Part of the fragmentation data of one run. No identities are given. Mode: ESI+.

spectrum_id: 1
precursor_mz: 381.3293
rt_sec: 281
mz: [381.3301, 365.3051, 80.9453, 213.0041, 256.8928, 204.8823, 319.2101, 212.9308, 327.8947, 317.1798]
intensity: [100, 9, 9, 8, 7, 6, 6, 5, 5, 5]

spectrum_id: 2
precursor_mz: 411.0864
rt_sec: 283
mz: [152.9744, 306.8799, 225.2190, 147.9973, 128.9516, 216.9047, 322.9465, 326.8236, 312.7530, 302.1529]
intensity: [100, 88, 83, 73, 61, 61, 61, 54, 51, 49]

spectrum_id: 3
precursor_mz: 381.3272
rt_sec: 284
mz: [127.0175, 366.3038, 245.1491, 159.0147, 364.3145, 80.9433]
intensity: [100, 94, 86, 74, 66, 46]

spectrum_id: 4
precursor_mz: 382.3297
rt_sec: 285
mz: [382.3342, 194.9212, 131.0566, 368.0172, 221.0475, 304.9072, 80.9480, 294.9195, 111.1142, 256.9085]
intensity: [100, 17, 15, 15, 14, 14, 14, 14, 12, 12]

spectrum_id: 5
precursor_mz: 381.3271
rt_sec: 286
mz: [365.3082, 193.0982, 347.2938, 363.3248, 356.9930, 365.2488, 132.9861]
intensity: [100, 55, 49, 48, 42, 37, 36]

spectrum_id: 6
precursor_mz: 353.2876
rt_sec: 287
mz: [331.3035, 95.0158, 313.2926, 117.0739, 125.0295, 228.1402, 349.3063, 332.3133, 75.0239, 125.1310]
intensity: [100, 32, 27, 19, 14, 13, 13, 11, 11, 10]

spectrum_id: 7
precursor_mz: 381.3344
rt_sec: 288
mz: [359.2310, 107.9648, 348.2978, 363.3197, 379.3080, 345.2370, 335.9236, 338.3414, 364.2859]
intensity: [100, 95, 95, 88, 75, 65, 60, 60, 50]

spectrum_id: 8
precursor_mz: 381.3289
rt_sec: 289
mz: [381.3297, 212.8652, 365.2925, 83.0215, 319.2278, 321.2424, 363.3119, 343.2169, 345.2530, 134.9599]
intensity: [100, 10, 10, 7, 7, 7, 7, 6, 6, 5]

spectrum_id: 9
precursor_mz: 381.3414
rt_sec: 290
mz: [145.0438, 289.9540, 98.9878, 363.3157, 264.7755, 357.1709, 198.8659, 353.2430, 365.2938, 335.1484]
intensity: [100, 54, 45, 36, 33, 22, 20, 20, 20, 19]

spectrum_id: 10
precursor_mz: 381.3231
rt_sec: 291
mz: [365.3029, 364.3277, 314.9505, 181.1189, 379.1834, 363.3248, 311.9501, 80.9464, 233.9296, 168.8643]
intensity: [100, 80, 64, 57, 54, 49, 46, 39, 38, 34]

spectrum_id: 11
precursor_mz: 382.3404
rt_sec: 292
mz: [145.0410, 357.8688, 129.0573, 196.8690, 80.9533, 363.3131, 365.3022, 322.7356, 323.9655, 128.9519]
intensity: [100, 90, 85, 85, 75, 65, 65, 60, 60, 58]

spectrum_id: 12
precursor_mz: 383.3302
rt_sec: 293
mz: [381.3309, 309.2252, 80.9491, 381.2581, 217.0866, 380.4637, 381.2904, 187.9940, 333.1981]
intensity: [100, 8, 8, 7, 6, 4, 4, 4, 4]

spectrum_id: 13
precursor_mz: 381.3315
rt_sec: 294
mz: [381.3304, 80.9479, 98.9825, 363.3224, 300.9127, 315.1896, 365.2849, 246.8933, 298.8462, 350.8170]
intensity: [100, 12, 7, 5, 5, 4, 4, 3, 3, 3]

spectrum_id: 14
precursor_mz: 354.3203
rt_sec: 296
mz: [331.3032, 113.0765, 354.3205, 313.2951, 117.0741, 332.3101, 295.2845, 147.0834, 333.2983, 132.9240]
intensity: [100, 62, 55, 35, 19, 17, 15, 15, 14, 13]

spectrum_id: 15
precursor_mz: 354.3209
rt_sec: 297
mz: [354.3218, 331.3022, 332.3064, 313.2925, 107.0507, 117.0706, 127.0923, 314.3003, 114.0816, 295.2796]
intensity: [100, 99, 54, 37, 21, 19, 18, 17, 15, 15]

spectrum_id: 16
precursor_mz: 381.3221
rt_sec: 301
mz: [346.2713, 225.0825, 356.8765, 164.0329, 312.8492, 127.0335, 82.9449, 322.7385, 145.0376, 347.2938]
intensity: [100, 97, 91, 88, 85, 82, 76, 68, 65, 65]

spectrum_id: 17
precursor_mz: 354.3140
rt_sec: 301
mz: [331.3040, 354.3138, 313.2928, 117.0728, 131.0893, 113.0762, 94.0407, 258.8486, 77.0031, 295.2865]
intensity: [100, 29, 21, 17, 16, 14, 11, 11, 10, 10]

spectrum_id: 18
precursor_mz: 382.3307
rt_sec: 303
mz: [382.3293, 363.3641, 258.8183, 221.1147, 364.3398, 330.7206, 147.0391, 162.0726, 323.2040, 363.3267]
intensity: [100, 25, 22, 20, 19, 18, 16, 14, 11, 11]

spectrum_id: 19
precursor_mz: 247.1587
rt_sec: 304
mz: [124.0868, 221.1518, 212.1426, 176.1225, 194.1376, 221.0848]
intensity: [100, 14, 12, 10, 8, 6]

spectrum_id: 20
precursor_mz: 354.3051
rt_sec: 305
mz: [331.3039, 313.2957, 354.3088, 332.3120, 83.0871, 295.2793, 243.2184, 99.0616, 333.3015, 314.3031]
intensity: [100, 36, 30, 28, 23, 22, 16, 15, 13, 11]

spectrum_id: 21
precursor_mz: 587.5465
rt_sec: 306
mz: [587.5496, 462.2472, 586.0300, 407.1761, 528.0433, 517.2870, 393.9704, 585.4235, 308.8701, 557.9946]
intensity: [100, 11, 10, 9, 9, 9, 7, 7, 7, 7]

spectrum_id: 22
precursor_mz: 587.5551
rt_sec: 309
mz: [587.5511, 146.0914, 356.0509, 411.3093, 187.8995, 316.8528, 584.5481, 585.8749, 363.2811, 457.6777]
intensity: [100, 14, 10, 9, 9, 9, 8, 8, 7, 7]

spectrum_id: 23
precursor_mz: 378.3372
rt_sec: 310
mz: [365.3009, 127.0302, 192.9706, 272.8218, 294.8588, 184.8882, 131.9777]
intensity: [100, 73, 51, 49, 48, 46, 33]

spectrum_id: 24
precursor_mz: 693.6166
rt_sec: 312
mz: [693.6168, 525.4014, 263.0416, 318.9258, 451.2879, 459.7285, 645.5858, 677.6224, 109.1037, 227.0896]
intensity: [100, 13, 13, 12, 12, 11, 11, 11, 9, 9]

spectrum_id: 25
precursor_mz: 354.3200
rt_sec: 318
mz: [331.3042, 354.3197, 313.2958, 131.0876, 332.3063, 349.3119, 75.0218, 314.2951, 147.0813, 77.0036]
intensity: [100, 94, 50, 25, 21, 15, 14, 13, 12, 11]

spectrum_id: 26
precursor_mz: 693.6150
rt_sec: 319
mz: [693.6149, 676.6065, 675.6071, 311.2975, 305.1617, 165.9252, 361.2418, 224.8792, 691.4337, 128.0648]
intensity: [100, 32, 21, 19, 11, 11, 11, 10, 10, 10]

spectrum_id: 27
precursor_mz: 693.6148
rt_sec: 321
mz: [693.6183, 676.6151, 311.3026, 158.9686, 678.5780, 206.8911, 298.8605, 216.9228, 232.9655, 527.9174]
intensity: [100, 22, 13, 12, 12, 11, 10, 10, 9, 9]

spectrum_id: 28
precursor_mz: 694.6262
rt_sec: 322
mz: [694.6208, 675.5937, 676.6024, 370.9681, 371.1664, 440.3139, 93.9950, 166.1293, 633.4213, 692.5856]
intensity: [100, 22, 13, 12, 12, 12, 11, 11, 11, 10]

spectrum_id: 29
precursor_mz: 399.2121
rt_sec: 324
mz: [399.2107, 379.3124, 289.2616, 308.2881, 377.2644, 133.0863, 358.2695, 397.3234, 206.8968, 213.0786]
intensity: [100, 12, 10, 10, 10, 9, 9, 9, 9, 8]

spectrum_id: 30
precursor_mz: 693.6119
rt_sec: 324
mz: [693.6157, 303.9133, 674.4064, 675.9292, 408.4364, 384.8569, 82.9428, 320.0594, 371.1562, 659.3555]
intensity: [100, 13, 12, 12, 11, 10, 9, 9, 9, 9]

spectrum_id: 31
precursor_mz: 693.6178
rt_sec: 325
mz: [675.6089, 676.6095, 691.4993, 80.9482, 523.9009, 209.0934, 467.9644, 552.5103, 568.8116, 488.8688]
intensity: [100, 75, 73, 46, 45, 43, 43, 41, 41, 37]

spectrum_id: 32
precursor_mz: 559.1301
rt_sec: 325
mz: [559.1370, 557.4910, 258.8163, 345.1284, 302.0544, 181.0893, 496.8671, 373.2304, 123.0411, 224.0721]
intensity: [100, 12, 11, 10, 10, 9, 9, 9, 8, 8]

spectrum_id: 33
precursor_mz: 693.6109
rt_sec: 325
mz: [693.6099, 675.5986, 525.4229, 691.4958, 519.2681, 413.3544, 175.9158, 460.9977, 346.8358, 547.7438]
intensity: [100, 14, 13, 10, 9, 8, 8, 8, 8, 8]

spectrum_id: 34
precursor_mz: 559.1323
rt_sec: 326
mz: [559.1309, 356.0667, 372.0984, 283.0384, 371.1046, 408.2834, 373.1081, 394.9485, 467.7333, 400.2119]
intensity: [100, 2, 2, 2, 2, 2, 1, 1, 1, 1]

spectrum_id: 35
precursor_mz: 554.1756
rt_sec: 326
mz: [355.0700, 371.1047, 223.0678, 299.0638, 551.6338, 373.0977, 357.0653, 267.0009, 207.0322, 281.0532]
intensity: [100, 78, 46, 28, 28, 22, 19, 16, 15, 15]

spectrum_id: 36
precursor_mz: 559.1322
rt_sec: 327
mz: [559.1300, 300.0837, 374.1001, 371.1023, 373.0988, 226.9574, 299.1075, 101.0693, 283.0516, 301.2158]
intensity: [100, 3, 3, 2, 2, 2, 2, 2, 2, 2]

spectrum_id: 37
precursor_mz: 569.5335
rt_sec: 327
mz: [569.5324, 551.5303, 282.2811, 310.3083, 300.3069, 567.5580, 563.3481, 311.3030, 198.8622, 566.5397]
intensity: [100, 12, 9, 8, 7, 7, 7, 6, 6, 6]

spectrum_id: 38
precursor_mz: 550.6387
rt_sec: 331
mz: [416.8752, 281.8429, 376.7439, 223.8936, 242.8480, 507.1531, 430.6873, 547.4326, 153.0310, 548.4540]
intensity: [100, 73, 73, 71, 69, 67, 63, 63, 62, 62]

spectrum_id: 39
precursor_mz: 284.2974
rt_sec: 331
mz: [284.2981, 224.0837, 95.0837, 239.0970, 83.0183, 198.8687, 113.0959, 82.9435, 258.1516, 197.1255]
intensity: [100, 14, 11, 11, 10, 10, 9, 9, 7, 7]

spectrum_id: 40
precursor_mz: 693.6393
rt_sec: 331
mz: [675.6064, 546.6572, 264.8528, 373.8674, 579.3381, 343.1421, 426.2956, 604.8791, 274.7864, 301.8084]
intensity: [100, 33, 25, 24, 24, 23, 23, 22, 22, 21]

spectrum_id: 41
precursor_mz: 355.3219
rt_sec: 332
mz: [331.3045, 332.3049, 113.0784, 117.0726, 147.0816, 95.0153, 145.1016, 313.2946, 102.0425, 349.3065]
intensity: [100, 22, 20, 17, 16, 15, 14, 10, 9, 9]

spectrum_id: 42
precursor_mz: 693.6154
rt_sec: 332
mz: [693.6147, 676.6131, 675.6091, 439.3116, 337.1365, 330.9291, 381.2908, 568.9110, 637.2421, 525.8154]
intensity: [100, 13, 12, 9, 7, 7, 7, 7, 6, 5]

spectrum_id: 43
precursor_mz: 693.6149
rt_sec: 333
mz: [693.6163, 675.6049, 300.8114, 184.8893, 311.2902, 691.6086, 465.3564, 131.0898, 635.9335, 520.1270]
intensity: [100, 22, 14, 12, 9, 9, 8, 7, 7, 7]

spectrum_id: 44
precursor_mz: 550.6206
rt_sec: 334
mz: [550.6251, 299.8480, 405.2899, 547.4970, 508.2580, 534.3622, 354.2814, 326.7303, 298.3528, 374.7999]
intensity: [100, 7, 6, 6, 6, 5, 5, 5, 5, 5]

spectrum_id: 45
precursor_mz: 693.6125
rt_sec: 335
mz: [693.6127, 676.6050, 677.5967, 83.0199, 675.6053, 226.9477, 176.0172, 460.6678, 273.0943, 364.7706]
intensity: [100, 16, 14, 8, 6, 6, 5, 5, 5, 5]

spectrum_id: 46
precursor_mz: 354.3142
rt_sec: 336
mz: [331.3033, 354.3177, 313.2936, 332.3069, 77.0051, 295.2825, 349.3077, 131.0902, 296.2769, 128.0979]
intensity: [100, 56, 39, 24, 16, 15, 12, 10, 10, 10]

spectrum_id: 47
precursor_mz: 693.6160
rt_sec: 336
mz: [693.6152, 676.6081, 677.5656, 333.1941, 678.5957, 588.7221, 381.2965, 675.6085, 196.8636, 524.9203]
intensity: [100, 14, 8, 7, 7, 6, 6, 6, 5, 5]

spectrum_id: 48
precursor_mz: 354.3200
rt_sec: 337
mz: [331.3044, 354.3229, 313.2902, 332.3087, 77.0060, 333.3013, 117.0716, 99.0593, 295.2820, 75.0277]
intensity: [100, 71, 58, 56, 29, 16, 16, 12, 12, 11]

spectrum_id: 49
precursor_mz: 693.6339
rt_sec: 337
mz: [439.3224, 676.6058, 440.3124, 678.5901, 677.5953, 331.3139, 527.2121, 513.7175, 675.6334, 353.1241]
intensity: [100, 97, 76, 74, 68, 58, 53, 51, 51, 49]

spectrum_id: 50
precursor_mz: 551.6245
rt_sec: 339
mz: [298.3409, 101.0727, 239.2366, 241.9646, 239.1135, 354.2409, 354.9573, 301.8654, 251.1319, 355.0668]
intensity: [100, 74, 55, 53, 52, 50, 50, 48, 42, 40]

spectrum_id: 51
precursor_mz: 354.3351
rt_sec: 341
mz: [331.3025, 332.3094, 313.2891, 113.0775, 131.0891, 295.2878, 117.0728, 77.0033, 145.1039, 314.2863]
intensity: [100, 28, 27, 23, 22, 20, 17, 15, 13, 12]

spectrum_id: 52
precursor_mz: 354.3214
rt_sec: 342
mz: [331.3035, 354.3198, 313.2931, 332.3069, 113.0763, 314.3008, 147.0815, 99.0608, 350.3138, 333.3000]
intensity: [100, 63, 54, 32, 22, 19, 17, 15, 15, 14]

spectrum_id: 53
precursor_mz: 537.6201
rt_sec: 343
mz: [537.6245, 256.2663, 397.0171, 282.2545, 280.3141, 363.1809, 535.4641, 303.0662, 525.9078, 300.3064]
intensity: [100, 22, 19, 17, 16, 16, 16, 15, 15, 15]

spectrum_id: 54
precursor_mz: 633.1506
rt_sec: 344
mz: [633.1516, 357.0690, 373.0997, 225.0690, 281.0481, 358.0721, 375.0837, 374.0933, 372.1058, 343.0133]
intensity: [100, 3, 3, 3, 3, 2, 2, 2, 2, 2]

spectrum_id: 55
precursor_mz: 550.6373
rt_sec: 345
mz: [198.9177, 369.7977, 353.2691, 492.1024, 548.0514, 281.0768, 140.0657, 391.9868, 394.2163, 449.3725]
intensity: [100, 93, 90, 81, 79, 76, 69, 69, 67, 67]

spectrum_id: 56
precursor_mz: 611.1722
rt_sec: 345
mz: [371.1010, 355.0710, 223.0660, 372.1031, 356.0709, 299.0621, 445.1227, 285.0112, 281.0509, 609.3408]
intensity: [100, 94, 48, 37, 32, 26, 17, 16, 16, 16]

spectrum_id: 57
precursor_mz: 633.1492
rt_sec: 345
mz: [633.1509, 373.0988, 223.0625, 356.0724, 225.0588, 372.1021, 371.1009, 357.0658, 358.0704, 375.0922]
intensity: [100, 4, 3, 3, 2, 2, 2, 2, 2, 1]

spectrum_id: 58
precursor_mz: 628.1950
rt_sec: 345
mz: [371.1019, 355.0695, 223.0642, 372.1040, 356.0712, 299.0641, 267.0015, 281.0513, 225.0386, 359.0289]
intensity: [100, 80, 35, 32, 23, 20, 20, 19, 15, 15]

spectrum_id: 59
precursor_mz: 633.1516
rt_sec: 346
mz: [633.1501, 225.0614, 355.0697, 373.0964, 372.1045, 447.1183, 286.0107, 356.0666, 224.0733, 371.1024]
intensity: [100, 9, 8, 5, 4, 4, 3, 3, 2, 2]

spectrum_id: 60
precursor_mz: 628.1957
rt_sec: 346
mz: [371.1011, 355.0709, 223.0628, 299.0636, 357.0716, 267.0029, 372.1049, 373.0993, 356.0688, 374.0959]
intensity: [100, 100, 52, 44, 32, 30, 24, 23, 21, 19]

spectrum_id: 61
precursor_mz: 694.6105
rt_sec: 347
mz: [694.6191, 675.5905, 676.6111, 677.5740, 80.9476, 677.6047, 527.4060, 249.1562, 373.7847, 526.4227]
intensity: [100, 13, 13, 12, 9, 9, 9, 9, 9, 8]

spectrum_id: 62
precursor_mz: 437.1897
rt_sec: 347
mz: [437.1938, 435.2880, 295.0956, 435.2119, 434.3567, 206.8911, 264.9065, 365.0249, 435.1841, 162.9698]
intensity: [100, 16, 11, 11, 10, 9, 9, 9, 9, 8]

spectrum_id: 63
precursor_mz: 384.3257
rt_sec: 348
mz: [384.3301, 382.3162, 183.0648, 80.9471, 137.0632, 90.0321, 375.1569, 224.0850, 366.3697, 254.8288]
intensity: [100, 20, 12, 11, 9, 9, 9, 9, 8, 8]

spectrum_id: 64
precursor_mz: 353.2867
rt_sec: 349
mz: [331.3037, 113.0778, 313.2924, 332.3060, 95.0156, 295.2842, 117.0745, 147.0761, 351.1423, 327.1863]
intensity: [100, 34, 26, 16, 14, 13, 13, 10, 10, 9]

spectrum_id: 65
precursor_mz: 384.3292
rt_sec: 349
mz: [384.3264, 382.3340, 338.3456, 145.0304, 254.2485, 83.0199, 287.1115, 346.1856, 210.0499, 297.8406]
intensity: [100, 46, 13, 10, 10, 9, 9, 9, 8, 8]

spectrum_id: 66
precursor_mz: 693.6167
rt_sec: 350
mz: [693.6179, 677.5920, 675.6076, 678.5935, 676.6139, 184.8960, 384.8539, 80.9446, 652.9987, 439.3196]
intensity: [100, 13, 10, 7, 6, 5, 5, 5, 5, 4]

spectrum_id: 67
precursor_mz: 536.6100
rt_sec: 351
mz: [281.2897, 282.2782, 299.3054, 441.7253, 216.9269, 218.1641, 363.9792, 296.3130, 300.3150, 265.0845]
intensity: [100, 92, 73, 68, 67, 67, 62, 60, 60, 59]

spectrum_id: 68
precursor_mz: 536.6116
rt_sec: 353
mz: [536.6132, 299.3050, 282.2799, 338.8443, 394.1667, 534.2647, 200.9541, 432.7990, 479.2793, 216.9316]
intensity: [100, 18, 13, 9, 8, 7, 7, 7, 7, 7]

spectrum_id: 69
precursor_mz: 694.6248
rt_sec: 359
mz: [694.6151, 675.6039, 439.3235, 677.5931, 690.7969, 498.3881, 601.0640, 676.5543, 400.7419, 325.8384]
intensity: [100, 18, 8, 8, 8, 7, 7, 7, 6, 6]

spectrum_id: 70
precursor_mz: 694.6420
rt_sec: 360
mz: [439.3169, 676.6090, 677.5795, 80.9459, 647.5475, 675.6208, 266.9588, 527.2181, 630.4049, 692.5085]
intensity: [100, 87, 87, 66, 56, 46, 42, 42, 41, 40]

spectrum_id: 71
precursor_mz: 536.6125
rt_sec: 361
mz: [536.6118, 282.2784, 299.3101, 281.2946, 283.2875, 489.8077, 300.3125, 210.1923, 206.8920, 533.3600]
intensity: [100, 59, 50, 20, 17, 13, 10, 9, 8, 8]

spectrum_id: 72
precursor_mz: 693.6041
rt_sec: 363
mz: [693.6108, 676.6102, 226.9551, 379.2424, 80.9465, 185.0823, 410.7645, 440.3220, 216.9212, 371.1059]
intensity: [100, 11, 4, 4, 4, 4, 4, 4, 4, 4]

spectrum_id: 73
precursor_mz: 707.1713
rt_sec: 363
mz: [707.1678, 373.0938, 431.0870, 447.1333, 254.8305, 299.0756, 411.7303, 644.0082, 356.0663, 381.1512]
intensity: [100, 3, 2, 2, 2, 2, 2, 1, 1, 1]

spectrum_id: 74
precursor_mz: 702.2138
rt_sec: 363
mz: [371.1045, 445.1255, 372.1021, 355.0716, 429.0864, 297.0840, 357.0609, 281.0525, 341.0135, 360.0337]
intensity: [100, 68, 65, 63, 47, 41, 40, 40, 34, 33]

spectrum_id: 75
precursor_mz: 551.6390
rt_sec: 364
mz: [551.6318, 282.2783, 296.2746, 304.9504, 203.1450, 322.9734, 315.2170, 437.3020, 365.2796, 430.9474]
intensity: [100, 25, 14, 12, 12, 11, 11, 11, 9, 9]

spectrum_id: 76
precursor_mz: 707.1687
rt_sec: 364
mz: [707.1703, 371.1101, 373.0981, 446.1306, 374.1067, 372.1009, 223.0679, 429.0924, 225.0605, 431.0876]
intensity: [100, 2, 2, 1, 1, 1, 1, 1, 1, 1]

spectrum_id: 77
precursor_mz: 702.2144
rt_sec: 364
mz: [355.0716, 371.1052, 223.0675, 356.0715, 429.0921, 341.0183, 446.1326, 373.0977, 372.0996, 445.1240]
intensity: [100, 65, 48, 33, 33, 31, 30, 30, 27, 25]

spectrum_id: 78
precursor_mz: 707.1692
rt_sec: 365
mz: [707.1693, 355.0672, 357.0666, 373.0996, 224.0668, 644.0092, 301.0611, 431.0891, 375.0942, 447.1221]
intensity: [100, 3, 2, 2, 2, 2, 1, 1, 1, 1]

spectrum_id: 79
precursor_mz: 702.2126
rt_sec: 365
mz: [355.0678, 371.1024, 223.0642, 445.1251, 281.0483, 297.0845, 285.0081, 359.0309, 374.0993, 356.0724]
intensity: [100, 89, 88, 69, 62, 61, 40, 40, 40, 39]

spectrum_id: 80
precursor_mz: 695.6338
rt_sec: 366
mz: [693.6097, 676.6036, 559.5296, 191.9396, 678.5790, 514.9821, 84.0429, 385.1704, 545.9816, 468.2495]
intensity: [100, 13, 10, 6, 5, 5, 5, 5, 5, 4]

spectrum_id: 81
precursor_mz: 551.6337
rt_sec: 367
mz: [551.6317, 282.2747, 313.2838, 403.3501, 270.1085, 272.2819, 278.7992, 485.3805, 549.4186, 286.8134]
intensity: [100, 59, 36, 26, 25, 24, 24, 24, 24, 23]

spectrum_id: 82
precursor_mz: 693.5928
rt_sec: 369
mz: [675.5951, 281.8443, 676.5931, 333.8229, 305.2535, 206.7940, 253.1856, 626.1812, 678.5991, 425.1369]
intensity: [100, 31, 27, 26, 24, 23, 23, 23, 22, 22]

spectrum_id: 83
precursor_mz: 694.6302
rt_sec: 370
mz: [676.6072, 675.6024, 439.3250, 330.7257, 668.5595, 311.1263, 536.6152, 659.0107, 677.5658, 493.7674]
intensity: [100, 62, 46, 38, 37, 34, 34, 34, 33, 31]

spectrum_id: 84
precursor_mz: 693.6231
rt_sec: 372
mz: [693.6182, 675.5997, 677.5976, 439.3202, 676.6032, 346.9833, 419.2422, 306.8124, 401.7470, 442.9610]
intensity: [100, 11, 8, 6, 5, 5, 4, 4, 4, 4]

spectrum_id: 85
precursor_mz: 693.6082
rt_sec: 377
mz: [693.6107, 675.6036, 198.8634, 291.8602, 655.3581, 283.8471, 190.9015, 266.1025, 682.5613, 439.3194]
intensity: [100, 16, 6, 4, 4, 4, 4, 4, 4, 4]

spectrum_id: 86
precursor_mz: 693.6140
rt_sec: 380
mz: [693.6145, 675.6046, 439.3174, 269.0717, 327.0883, 208.8872, 526.9799, 678.5950, 283.0302, 362.0046]
intensity: [100, 11, 11, 5, 5, 5, 4, 4, 4, 4]

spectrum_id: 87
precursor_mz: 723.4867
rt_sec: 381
mz: [685.4313, 663.4523, 686.4377, 664.4633, 551.3285, 607.3964, 552.3297, 665.4681, 496.2780, 608.4005]
intensity: [100, 40, 22, 16, 10, 10, 8, 8, 8, 8]

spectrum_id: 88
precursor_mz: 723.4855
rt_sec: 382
mz: [685.4354, 663.4551, 686.4388, 664.4546, 495.2675, 607.3877, 552.3243, 551.3270, 609.3947, 608.3960]
intensity: [100, 27, 27, 14, 12, 12, 8, 8, 6, 5]

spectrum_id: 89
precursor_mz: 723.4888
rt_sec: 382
mz: [685.4321, 686.4362, 663.4599, 551.3270, 607.3871, 664.4656, 495.2664, 496.2682, 383.1463]
intensity: [100, 30, 26, 19, 13, 11, 7, 5, 4]

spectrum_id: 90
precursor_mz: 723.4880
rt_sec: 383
mz: [685.4368, 663.4520, 686.4365, 664.4534, 551.3351, 607.3916, 495.2631, 552.3317, 439.2014, 496.2709]
intensity: [100, 34, 34, 17, 16, 13, 8, 8, 7, 7]

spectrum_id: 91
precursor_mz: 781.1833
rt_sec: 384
mz: [781.1910, 495.2635, 356.0716, 210.0292, 359.0216, 266.9923, 358.0607, 608.3809, 300.0788, 471.2840]
intensity: [100, 14, 11, 5, 4, 4, 4, 4, 4, 4]

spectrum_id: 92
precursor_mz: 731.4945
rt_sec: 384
mz: [687.4412, 686.4438, 663.4556, 688.4471, 249.8998, 727.9849, 108.9654, 321.2391, 303.0314, 372.8967]
intensity: [100, 68, 19, 17, 14, 12, 12, 10, 9, 9]

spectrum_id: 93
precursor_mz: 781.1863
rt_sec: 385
mz: [781.1877, 371.1001, 372.1027, 374.1054, 373.0983, 778.5755, 359.0322, 357.0731, 355.0662, 299.0662]
intensity: [100, 7, 5, 5, 4, 3, 3, 3, 2, 2]

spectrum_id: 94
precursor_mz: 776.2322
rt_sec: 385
mz: [355.0715, 371.0999, 359.0291, 429.0895, 372.0965, 356.0680, 445.1206, 299.0597, 373.0944, 223.0626]
intensity: [100, 97, 46, 40, 38, 34, 27, 24, 23, 22]

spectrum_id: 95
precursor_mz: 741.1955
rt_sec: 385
mz: [299.0620, 503.1114, 239.0956, 685.4402, 149.0445, 504.1082, 429.1036, 281.0548, 341.0289, 355.0688]
intensity: [100, 53, 50, 44, 34, 33, 30, 26, 26, 25]

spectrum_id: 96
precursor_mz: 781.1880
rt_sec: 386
mz: [781.1878, 356.0701, 371.1013, 372.1012, 299.0640, 355.0689, 225.0428, 431.0879, 430.0843, 373.1000]
intensity: [100, 5, 4, 4, 4, 4, 4, 3, 3, 2]

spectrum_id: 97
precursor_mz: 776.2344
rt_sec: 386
mz: [371.1021, 355.0710, 429.0952, 356.0665, 445.1146, 372.1023, 299.0618, 297.0821, 503.1041, 430.0928]
intensity: [100, 96, 41, 37, 34, 33, 29, 27, 21, 20]

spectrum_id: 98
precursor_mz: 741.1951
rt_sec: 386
mz: [299.0627, 281.0509, 503.1100, 685.4377, 356.0705, 355.0729, 239.0973, 415.0382, 359.0328, 341.0175]
intensity: [100, 53, 46, 42, 40, 39, 37, 30, 30, 27]

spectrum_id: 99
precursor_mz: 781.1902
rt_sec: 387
mz: [781.1862, 356.0734, 360.0211, 503.1068, 223.0651, 373.1055, 357.0669, 355.0707, 371.0999, 372.1031]
intensity: [100, 7, 5, 5, 4, 4, 4, 4, 4, 3]

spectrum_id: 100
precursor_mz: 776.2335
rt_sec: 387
mz: [355.0715, 371.1025, 223.0661, 281.0563, 356.0721, 299.0636, 445.1219, 359.0257, 429.0883, 357.0670]
intensity: [100, 83, 59, 43, 41, 37, 36, 34, 32, 26]

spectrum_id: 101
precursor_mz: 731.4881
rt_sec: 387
mz: [687.4442, 686.4378, 688.4407, 690.9738, 143.1618, 616.5760, 728.6035, 254.8211, 687.5494, 690.2736]
intensity: [100, 33, 14, 13, 11, 11, 11, 9, 9, 9]

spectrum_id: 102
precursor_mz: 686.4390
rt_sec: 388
mz: [686.4392, 342.7721, 673.0109, 180.8774, 666.6437, 327.0275, 620.8967, 667.0617, 242.8585, 475.0588]
intensity: [100, 3, 3, 2, 2, 2, 2, 2, 2, 2]

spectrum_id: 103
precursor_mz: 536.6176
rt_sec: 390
mz: [536.6144, 282.2811, 299.3105, 283.2829, 281.2956, 236.9132, 433.8072, 273.7933, 363.1700, 351.0075]
intensity: [100, 66, 24, 20, 15, 14, 12, 11, 10, 9]

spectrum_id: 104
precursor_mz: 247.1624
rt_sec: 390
mz: [124.0871, 80.9481, 124.0117, 165.1092, 194.8690, 221.9267, 123.1181, 163.9573, 189.1107, 204.9770]
intensity: [100, 10, 7, 6, 6, 6, 5, 5, 5, 5]

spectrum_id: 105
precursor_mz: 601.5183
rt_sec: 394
mz: [601.5238, 297.2537, 599.5411, 216.9196, 272.1341, 90.9761, 518.1167, 249.0062, 374.9881, 267.7921]
intensity: [100, 19, 15, 13, 12, 11, 10, 9, 9, 9]

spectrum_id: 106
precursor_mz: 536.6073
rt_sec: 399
mz: [536.6133, 489.8065, 282.2735, 281.2861, 299.3063, 198.8658, 309.1285, 344.8118, 182.9614, 269.0367]
intensity: [100, 23, 22, 14, 11, 10, 9, 8, 8, 8]

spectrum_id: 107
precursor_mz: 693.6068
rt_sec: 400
mz: [693.6136, 675.6093, 676.6143, 678.5710, 677.5990, 216.0965, 77.0560, 109.1002, 240.9865, 157.0837]
intensity: [100, 14, 12, 11, 10, 9, 8, 8, 8, 7]

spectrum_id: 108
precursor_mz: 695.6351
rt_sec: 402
mz: [693.6154, 675.6058, 676.6212, 180.8961, 177.0186, 80.9468, 301.9013, 250.2525, 540.1953, 252.9559]
intensity: [100, 21, 12, 8, 7, 6, 6, 6, 6, 6]

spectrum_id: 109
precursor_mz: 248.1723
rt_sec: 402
mz: [124.0871, 90.9718, 159.9817, 206.1399, 144.9876, 147.9814, 80.9387, 165.1157, 82.9436, 221.9103]
intensity: [100, 12, 9, 8, 7, 7, 7, 6, 6, 5]

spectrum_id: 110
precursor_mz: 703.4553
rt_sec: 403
mz: [703.4595, 543.7097, 644.0085, 379.3530, 227.0553, 701.4321, 701.5242, 278.9032, 80.9467, 265.0738]
intensity: [100, 20, 20, 17, 15, 14, 14, 13, 12, 12]

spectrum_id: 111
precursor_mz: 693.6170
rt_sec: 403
mz: [693.6183, 311.2901, 675.6133, 677.6088, 678.5776, 574.8809, 231.0700, 480.7946, 371.1111, 496.6706]
intensity: [100, 9, 9, 9, 8, 7, 7, 6, 6, 6]

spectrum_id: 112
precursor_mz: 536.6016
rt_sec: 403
mz: [536.6093, 282.2784, 363.7956, 453.7995, 299.3133, 426.8004, 491.8950, 242.8394, 454.9775, 211.2406]
intensity: [100, 25, 9, 8, 6, 6, 6, 6, 6, 5]

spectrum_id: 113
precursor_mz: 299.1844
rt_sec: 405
mz: [299.1869, 231.9378, 170.1988, 254.1825, 184.9827, 253.1848, 80.9476, 226.8896, 240.1362, 213.0484]
intensity: [100, 12, 11, 10, 10, 10, 8, 8, 7, 7]

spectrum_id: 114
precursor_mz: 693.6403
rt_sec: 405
mz: [676.6031, 80.9467, 675.6250, 667.9332, 263.0897, 290.8463, 462.9919, 691.4637, 303.8729, 353.7479]
intensity: [100, 79, 56, 53, 52, 49, 49, 49, 48, 48]

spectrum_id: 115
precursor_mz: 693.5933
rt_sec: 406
mz: [677.6071, 675.6242, 515.4421, 194.1117, 676.6048, 506.9896, 189.0174, 440.3104, 575.3209, 376.8022]
intensity: [100, 88, 65, 60, 52, 44, 41, 41, 41, 40]

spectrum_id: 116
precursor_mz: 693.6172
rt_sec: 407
mz: [693.6159, 257.9551, 150.9973, 440.3171, 225.0858, 311.2938, 633.5447, 691.4698, 124.9314, 314.7675]
intensity: [100, 8, 6, 6, 5, 5, 5, 5, 5, 5]

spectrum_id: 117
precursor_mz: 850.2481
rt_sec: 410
mz: [371.1002, 355.0726, 372.1077, 223.0615, 356.0723, 281.0484, 373.0950, 357.0703, 297.0814, 445.1194]
intensity: [100, 85, 58, 47, 46, 41, 35, 28, 27, 27]

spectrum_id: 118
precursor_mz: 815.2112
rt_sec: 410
mz: [355.0701, 356.0677, 299.0671, 281.0492, 221.0865, 266.9950, 357.0730, 431.0991, 504.0956, 599.6035]
intensity: [100, 47, 27, 23, 23, 20, 16, 16, 13, 13]

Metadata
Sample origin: Homo sapiens
Acquired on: maXis
This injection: run type: standard
Dataset: DrugMetabolism
Keywords: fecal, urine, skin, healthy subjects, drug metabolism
